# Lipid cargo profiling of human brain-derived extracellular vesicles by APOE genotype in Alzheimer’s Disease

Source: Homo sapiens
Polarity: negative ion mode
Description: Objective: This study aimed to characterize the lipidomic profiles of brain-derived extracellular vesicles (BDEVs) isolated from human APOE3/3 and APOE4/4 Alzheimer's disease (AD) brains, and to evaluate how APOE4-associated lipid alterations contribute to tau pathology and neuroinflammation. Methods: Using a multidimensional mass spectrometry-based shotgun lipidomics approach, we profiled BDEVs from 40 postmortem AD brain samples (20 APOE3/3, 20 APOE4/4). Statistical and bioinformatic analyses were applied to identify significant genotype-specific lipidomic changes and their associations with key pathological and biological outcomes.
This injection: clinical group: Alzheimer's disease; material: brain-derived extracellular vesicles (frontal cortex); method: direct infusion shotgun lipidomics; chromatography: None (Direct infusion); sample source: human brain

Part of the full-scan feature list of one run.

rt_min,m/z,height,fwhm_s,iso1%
1.74,642.870,6.6e4,5,-
1.74,985.832,6.3e4,5,-
1.74,858.662,5.7e4,5,-
1.74,629.548,5.4e4,7,-
1.74,845.568,4.4e4,4,-
1.74,588.977,5.4e4,4,-
1.76,815.567,1.2e5,9,-
1.76,744.939,9.2e4,2,-
1.76,788.946,8.9e4,10,-
1.76,775.570,8.5e4,9,-
1.76,737.956,8.5e4,21,-
1.76,822.932,8.3e4,16,-
1.76,976.934,8.2e4,3,-
1.76,785.556,7.5e4,4,-
1.76,724.990,7.5e4,4,-
1.76,618.362,5.4e4,6,-
1.77,820.953,1.1e5,10,-
1.77,792.957,3.5e4,3,-
1.82,600.496,3.1e4,4,-
1.83,790.961,6.5e4,17,-
1.83,615.341,4.7e4,9,-
1.83,584.953,4.6e4,8,-
1.84,595.968,1.2e5,7,-
1.84,718.963,1.2e5,14,-
1.84,588.313,1.1e5,8,-
1.84,758.939,1.1e5,4,-
1.84,837.950,1.0e5,17,-
1.84,856.933,1.0e5,8,-
1.84,837.552,9.9e4,4,-
1.84,677.955,9.4e4,7,-
1.84,620.948,9.2e4,7,-
1.84,652.971,9.2e4,7,-
1.84,937.944,9.1e4,9,-
1.84,711.957,8.8e4,17,-
1.84,786.933,8.5e4,17,-
1.84,618.968,8.3e4,3,-
1.84,886.892,8.2e4,9,-
1.84,752.964,8.2e4,29,-
1.84,706.943,7.8e4,12,-
1.84,712.488,7.7e4,7,-
1.84,694.889,7.5e4,6,-
1.84,713.476,7.4e4,2,-
1.84,893.938,7.4e4,5,-
1.84,638.955,7.1e4,5,-
1.84,660.451,6.7e4,3,-
1.84,852.888,6.6e4,6,-
1.84,910.944,6.5e4,8,-
1.84,975.924,6.5e4,4,-
1.84,770.939,6.5e4,7,-
1.84,552.976,6.2e4,10,-
1.84,728.944,6.1e4,9,-
1.84,625.959,6.1e4,3,-
1.84,591.956,5.9e4,23,-
1.84,619.385,5.6e4,8,-
1.84,611.400,5.5e4,6,-
1.84,858.950,5.3e4,9,-
1.84,754.857,5.2e4,6,-
1.84,736.989,5.2e4,5,96
1.84,658.977,4.6e4,2,-
1.85,677.442,4.8e4,4,-
1.86,621.342,1.0e5,16,-
1.86,625.947,9.8e4,18,-
1.86,774.949,8.3e4,6,-
1.86,769.963,7.7e4,7,-
1.86,756.959,6.7e4,13,-
1.86,577.461,6.0e4,6,-
1.86,890.936,6.0e4,7,-
1.86,794.936,5.7e4,6,-
1.86,852.803,5.5e4,11,-
1.86,809.939,5.5e4,4,-
1.86,721.201,5.4e4,5,-
1.86,806.937,4.9e4,12,-
1.86,556.951,4.9e4,8,-
1.87,674.954,9.8e4,13,-
1.87,858.779,8.6e4,8,-
1.87,582.285,4.1e4,7,-
1.88,691.950,7.4e4,20,-
1.88,736.489,5.4e4,7,-
1.88,837.854,5.3e4,18,-
1.88,875.932,9.3e4,6,-
1.88,653.303,3.3e4,8,-
1.89,608.980,9.0e4,4,-
1.89,786.891,7.1e4,8,-
1.89,971.946,5.0e4,6,-
1.89,690.482,4.5e4,6,-
1.89,884.835,4.3e4,6,-
1.89,672.977,4.3e4,4,-
1.89,588.977,4.2e4,6,-
1.90,645.390,1.1e5,7,-
1.90,706.441,1.0e5,18,-
1.90,852.579,7.5e4,4,-
1.90,767.522,7.3e4,5,-
1.90,813.552,7.2e4,12,-
1.90,591.369,6.7e4,8,-
1.90,697.491,6.4e4,8,-
1.90,586.440,6.2e4,9,-
1.90,821.569,6.2e4,16,-
1.90,792.957,5.8e4,12,-
1.90,766.867,5.6e4,7,-
1.90,633.416,5.6e4,13,-
